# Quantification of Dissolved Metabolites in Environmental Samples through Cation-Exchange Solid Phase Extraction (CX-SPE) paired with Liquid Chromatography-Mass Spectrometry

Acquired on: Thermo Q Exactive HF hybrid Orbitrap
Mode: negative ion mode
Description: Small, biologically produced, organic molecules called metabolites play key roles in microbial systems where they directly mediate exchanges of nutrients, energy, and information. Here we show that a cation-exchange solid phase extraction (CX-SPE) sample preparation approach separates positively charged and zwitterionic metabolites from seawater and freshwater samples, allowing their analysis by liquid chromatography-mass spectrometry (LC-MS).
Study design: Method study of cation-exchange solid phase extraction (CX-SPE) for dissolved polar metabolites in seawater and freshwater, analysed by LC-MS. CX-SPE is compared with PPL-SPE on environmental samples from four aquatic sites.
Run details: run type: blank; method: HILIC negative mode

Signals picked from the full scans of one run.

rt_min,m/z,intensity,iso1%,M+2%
6.23,151.051,4.0e4,-,-
6.23,201.089,3.9e4,-,-
6.25,101.023,1.3e5,-,-
6.26,172.991,1.3e5,-,-
6.26,199.007,3.6e4,-,-
6.31,167.053,8.7e4,-,-
6.32,102.055,1.3e5,-,-
6.34,122.035,2.2e5,-,-
6.34,66.009,2.1e5,-,-
6.34,95.024,1.9e5,-,-
6.34,90.009,1.6e5,-,-
6.34,93.008,1.4e5,-,-
6.34,254.013,6.2e4,-,-
6.34,108.039,6.2e4,-,-
6.34,139.975,3.4e4,-,-
6.34,228.205,3.4e4,-,-
6.36,123.067,1.7e5,-,-
6.36,108.019,1.5e5,-,-
6.36,162.078,1.5e5,-,-
6.36,161.083,1.1e5,-,-
6.36,109.051,9.9e4,-,-
6.36,125.035,9.3e4,-,-
6.36,160.051,8.6e4,-,-
6.36,152.046,7.7e4,-,-
6.36,151.062,7.3e4,-,-
6.36,212.132,7.3e4,-,-
6.36,158.046,7.0e4,-,-
6.36,135.030,6.3e4,-,-
6.36,227.105,6.1e4,-,-
6.36,94.040,5.9e4,-,-
6.36,174.067,5.3e4,-,-
6.36,243.100,5.2e4,-,-
6.36,100.960,4.7e4,-,-
6.36,147.030,4.7e4,-,-
6.36,140.046,4.6e4,-,-
6.36,87.019,4.2e4,-,-
6.36,217.084,3.8e4,-,-
6.36,93.045,3.7e4,-,-
6.36,134.046,3.5e4,-,-
6.37,233.155,5.0e4,-,-
6.37,61.004,4.9e4,-,-
6.39,84.019,5.2e4,-,-
6.39,227.356,4.9e4,-,-
6.39,117.091,3.5e4,-,-
6.39,124.001,3.4e4,-,-
6.40,167.053,1.1e5,-,-
6.40,119.060,9.7e4,-,-
6.40,200.094,9.5e4,-,-
6.40,255.100,3.9e4,-,-
6.40,96.044,3.6e4,-,-
6.40,241.085,3.5e4,-,-
6.42,61.027,7.9e4,-,-
6.42,212.019,6.7e4,-,-
6.42,183.983,5.9e4,-,-
6.42,193.050,5.0e4,-,-
6.42,157.011,4.6e4,-,-
6.42,94.963,4.3e4,-,-
6.42,120.019,4.1e4,-,-
6.42,151.051,3.6e4,-,-
6.45,179.057,4.7e4,-,-
6.45,205.073,3.6e4,-,-
6.45,242.105,3.5e4,-,-
6.48,159.067,2.5e5,-,-
6.48,122.035,2.0e5,-,-
6.48,175.062,1.8e5,-,-
6.48,144.056,1.5e5,-,-
6.48,162.067,1.5e5,-,-
6.48,173.083,1.4e5,-,-
6.48,172.062,1.4e5,-,-
6.48,135.067,1.4e5,-,-
6.48,189.078,1.3e5,-,-
6.48,167.053,1.1e5,-,-
6.48,89.013,1.0e5,-,-
6.48,202.073,9.9e4,-,-
6.48,190.073,9.5e4,-,-
6.48,161.046,9.2e4,-,-
6.48,225.089,7.6e4,-,-
6.48,137.046,6.4e4,-,-
6.48,191.093,6.0e4,-,-
6.48,199.073,6.0e4,-,-
6.48,227.353,5.8e4,-,-
6.48,201.089,5.3e4,-,-
6.48,142.040,5.2e4,-,-
6.48,230.105,4.8e4,-,-
6.48,149.083,4.1e4,-,-
6.48,191.057,3.9e4,-,-
6.50,110.035,2.7e5,-,-
6.50,186.078,2.5e5,-,-
6.50,177.078,2.0e5,-,-
6.50,138.066,1.6e5,-,-
6.50,146.071,1.5e5,-,-
6.50,140.985,1.4e5,-,-
6.50,149.046,1.4e5,-,-
6.50,185.082,1.1e5,-,-
6.50,111.019,1.1e5,-,-
6.50,158.072,7.6e4,-,-
6.50,104.024,6.7e4,-,-
6.50,84.044,6.1e4,-,-
6.50,123.019,5.5e4,-,-
6.50,257.240,4.7e4,-,-
6.50,150.030,4.5e4,-,-
6.50,199.062,4.2e4,-,-
6.51,328.156,5.0e4,-,-
6.51,292.892,3.8e4,-,-
6.56,124.051,2.4e5,-,-
6.56,122.035,2.3e5,-,-
6.56,61.017,6.1e4,-,-
6.56,170.082,4.6e4,-,-
6.56,209.934,3.9e4,-,-
6.58,156.066,7.9e4,-,-
6.59,78.973,4.6e4,-,-
6.59,61.010,3.7e4,-,-
6.61,355.098,1.3e5,-,-
6.61,61.027,8.7e4,-,-
6.62,297.153,8.4e4,-,-
6.62,117.055,7.9e4,-,-
6.62,184.109,7.1e4,-,-
6.62,185.045,6.5e4,-,-
6.62,108.995,4.2e4,-,-
6.62,225.077,4.1e4,-,-
6.66,167.001,3.5e4,-,-
6.67,167.053,1.3e5,-,-
6.67,134.894,4.1e4,-,-
6.67,139.998,3.9e4,-,-
6.67,269.103,3.8e4,-,-
6.69,133.051,2.5e5,-,-
6.69,131.035,2.3e5,-,-
6.69,186.078,2.0e5,-,-
6.69,122.035,1.7e5,-,-
6.69,66.009,1.4e5,-,-
6.69,177.078,1.2e5,-,-
6.69,108.019,8.9e4,-,-
6.69,123.067,8.7e4,-,-
6.69,160.062,7.1e4,-,-
6.69,216.089,6.9e4,-,-
6.69,158.046,4.8e4,-,-
6.69,225.089,4.6e4,-,-
6.69,176.082,4.4e4,-,-
6.69,164.046,4.3e4,-,-
6.69,120.019,4.0e4,-,-
6.69,101.035,4.0e4,-,-
6.69,142.040,3.7e4,-,-
6.69,310.130,3.7e4,-,-
6.69,188.093,3.5e4,-,-
6.70,61.027,9.4e4,-,-
6.70,122.071,3.7e4,-,-
6.72,61.003,8.3e4,-,-
6.75,411.091,1.9e5,14,-
6.75,118.029,4.1e4,-,-
6.75,61.009,3.9e4,-,-
6.75,419.187,3.7e4,-,-
6.75,124.001,3.6e4,-,-
6.77,284.980,9.9e4,-,-
6.77,261.977,6.3e4,-,-
6.77,422.995,4.1e4,-,-
6.77,109.941,3.8e4,-,-
6.77,451.946,3.8e4,-,-
6.77,152.071,3.5e4,-,-
6.80,221.984,2.5e5,-,-
6.80,214.081,2.1e5,-,-
6.80,61.017,1.5e5,-,-
6.80,373.968,1.1e5,-,-
6.80,169.833,7.8e4,-,-
6.80,389.046,6.3e4,-,-
6.80,227.348,5.8e4,-,-
6.80,167.836,5.4e4,-,-
6.80,304.202,3.6e4,-,-
6.81,136.039,4.2e4,-,-
6.81,265.157,3.6e4,-,-
6.81,504.192,3.5e4,-,-
6.88,258.044,3.7e4,-,-
6.89,131.009,5.0e4,-,-
6.91,228.932,4.2e4,-,-
6.92,101.035,5.6e4,-,-
6.92,166.014,3.8e4,-,-
6.94,188.004,9.2e4,-,-
6.95,258.922,3.9e4,-,-
6.97,209.934,4.0e4,-,-
6.99,158.046,8.2e4,-,-
6.99,179.057,8.0e4,-,-
6.99,420.170,6.4e4,-,-
6.99,215.129,6.2e4,-,-
6.99,139.014,4.2e4,-,-
6.99,200.057,4.1e4,-,-
6.99,132.019,4.1e4,-,-
6.99,503.208,4.0e4,-,-
6.99,199.007,3.7e4,-,-
7.00,150.067,2.6e5,-,-
7.00,124.051,2.5e5,-,-
7.00,175.062,2.0e5,-,-
7.00,95.024,2.0e5,-,-
7.00,65.997,1.9e5,-,-
7.00,177.078,1.9e5,-,-
7.00,189.078,1.8e5,-,-
7.00,108.019,1.8e5,-,-
7.00,138.066,1.7e5,-,-
7.00,135.067,1.7e5,-,-
7.00,173.083,1.7e5,-,-
7.00,111.055,1.6e5,-,-
7.00,162.067,1.6e5,-,-
